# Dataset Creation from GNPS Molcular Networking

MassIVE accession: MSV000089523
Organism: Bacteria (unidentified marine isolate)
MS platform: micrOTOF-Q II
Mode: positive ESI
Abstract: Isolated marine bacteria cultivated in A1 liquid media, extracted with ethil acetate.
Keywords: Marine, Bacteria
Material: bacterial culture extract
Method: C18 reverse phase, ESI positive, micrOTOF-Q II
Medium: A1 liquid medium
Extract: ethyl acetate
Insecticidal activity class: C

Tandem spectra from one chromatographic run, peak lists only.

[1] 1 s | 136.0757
m/z;I(rel)
91.049;100.00
92.051;21.00
117.052;19.89
90.928;6.08
90.984;5.52

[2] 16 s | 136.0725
m/z;I(rel)
91.053;100.00
91.369;22.61
93.324;11.30

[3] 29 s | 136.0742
m/z;I(rel)
91.052;100.00
44.933;25.00
92.781;11.46

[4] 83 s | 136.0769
m/z;I(rel)
91.049;100.00
92.055;16.81
118.076;10.35
118.534;9.91
92.153;7.76
106.341;5.17
92.674;3.45

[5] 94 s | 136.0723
m/z;I(rel)
91.048;100.00
120.063;20.67
92.053;17.71
93.055;13.65
93.878;2.21

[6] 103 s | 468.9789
m/z;I(rel)
351.982;100.00
369.984;77.05
374.985;46.12
352.985;37.06
353.981;35.82
371.982;30.93
375.999;26.05
346.968;20.43
377.001;18.98
370.994;18.44

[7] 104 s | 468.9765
m/z;I(rel)
369.984;100.00
351.973;85.35
333.968;28.88
374.995;26.59
370.985;23.18
335.966;17.96
445.962;16.14
353.972;15.50
371.979;14.64
352.968;14.48

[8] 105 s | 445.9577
m/z;I(rel)
369.993;100.00
399.113;99.07
351.989;66.36
327.938;65.43
305.115;55.13
353.964;54.69
374.992;52.78
281.013;46.73
326.138;46.26
334.977;44.85

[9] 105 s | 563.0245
m/z;I(rel)
446.021;100.00
464.030;87.40
443.044;75.29
469.032;75.05
448.029;50.15
465.032;49.63
539.991;43.07
447.017;38.04
444.043;36.52
370.051;34.25

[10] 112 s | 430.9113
m/z;I(rel)
429.299;100.00
294.948;39.99
292.935;36.16
227.030;30.00
384.146;30.00
406.011;30.00
90.969;23.84
324.766;20.00
295.957;19.23
387.247;15.38

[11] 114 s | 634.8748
m/z;I(rel)
294.938;100.00
362.932;77.78
430.918;27.78
488.992;23.50
160.100;18.80
432.852;18.80
364.856;18.37
280.851;15.81
367.045;15.81
420.877;15.81

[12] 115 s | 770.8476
m/z;I(rel)
362.931;100.00
294.944;53.61
363.921;43.99
498.891;41.60
569.220;34.40
324.986;33.59
429.827;33.59
281.040;32.79
495.033;32.79
284.906;31.20

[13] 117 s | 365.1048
m/z;I(rel)
365.107;100.00
140.088;20.30
307.087;9.59
110.105;8.46
280.104;8.27
96.918;7.71
136.068;7.71
363.085;7.71
363.247;7.71
98.969;6.95

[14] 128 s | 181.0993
m/z;I(rel)
136.074;100.00
110.050;65.04
121.079;62.60
106.043;54.49
98.060;47.14
109.042;42.29
92.047;39.84
107.095;39.01
164.139;39.01
111.062;36.60

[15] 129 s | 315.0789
m/z;I(rel)
97.025;100.00
136.063;27.32
108.042;13.00
313.186;10.85
151.081;10.75
110.060;10.34
124.078;7.68
119.044;6.96
106.067;6.86
296.091;5.43

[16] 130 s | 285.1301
m/z;I(rel)
285.134;100.00
110.064;65.58
153.042;52.78
283.059;34.79
126.054;32.79
140.072;27.20
108.036;21.20
257.140;20.00
123.073;19.60
283.143;19.60

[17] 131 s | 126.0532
m/z;I(rel)
108.040;100.00
96.080;46.09
107.459;5.22

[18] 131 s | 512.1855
m/z;I(rel)
268.104;100.00
136.061;68.70
267.076;16.10
269.107;15.32
137.060;4.54
270.122;3.02

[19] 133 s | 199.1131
m/z;I(rel)
123.075;100.00
108.075;57.81
125.065;45.58
107.057;41.50
95.059;39.45
105.041;34.01
118.059;31.30
154.100;30.62
103.045;29.93
96.035;29.25

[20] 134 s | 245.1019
m/z;I(rel)
125.071;100.00
110.066;29.71
181.110;25.76
113.035;19.48
126.070;18.38
98.061;14.61
123.062;10.64
107.058;9.25
112.037;9.05
99.081;8.65

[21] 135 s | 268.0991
m/z;I(rel)
136.062;100.00
137.061;15.08
119.035;13.17
108.047;9.19
94.033;7.85
109.050;5.39
122.080;3.08
115.034;2.63
110.058;2.56
107.047;2.18

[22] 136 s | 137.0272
m/z;I(rel)
91.049;100.00
92.056;25.61
123.069;14.04

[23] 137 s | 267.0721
m/z;I(rel)
136.062;100.00
119.034;30.15
109.046;9.00
137.053;8.09
122.069;6.49
108.045;4.93
92.024;2.90
123.068;2.73
110.052;2.60
96.038;2.42

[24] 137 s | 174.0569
m/z;I(rel)
103.052;100.00
91.054;93.55
102.043;92.24
128.051;74.85
130.061;50.34
133.047;40.65
174.056;35.47
99.031;32.91
134.068;29.03
120.038;28.39

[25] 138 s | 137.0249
m/z;I(rel)
91.052;100.00
120.043;21.06
117.056;17.54
119.012;16.96
93.931;6.43

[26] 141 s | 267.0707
m/z;I(rel)
136.061;100.00
119.033;36.82
137.059;12.92
109.050;6.43
110.063;5.11
145.056;4.40
94.035;3.81
160.057;3.27
133.051;3.21
113.054;3.15

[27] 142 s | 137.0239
m/z;I(rel)
91.051;100.00
122.079;42.70
92.052;41.67
94.619;21.88
95.257;12.50
91.674;11.46

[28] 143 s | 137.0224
m/z;I(rel)
91.050;100.00
120.071;19.90
90.681;11.94
96.252;8.46
110.057;8.46
90.634;7.46
91.288;6.96

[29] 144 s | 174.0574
m/z;I(rel)
102.045;100.00
116.064;77.15
128.053;60.01
105.048;35.23
117.051;35.23
96.046;33.33
146.064;33.33
107.055;32.37
101.953;27.61
133.016;19.04

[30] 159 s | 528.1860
m/z;I(rel)
268.105;100.00
136.062;50.68
269.108;13.57
137.062;3.61
270.103;2.91
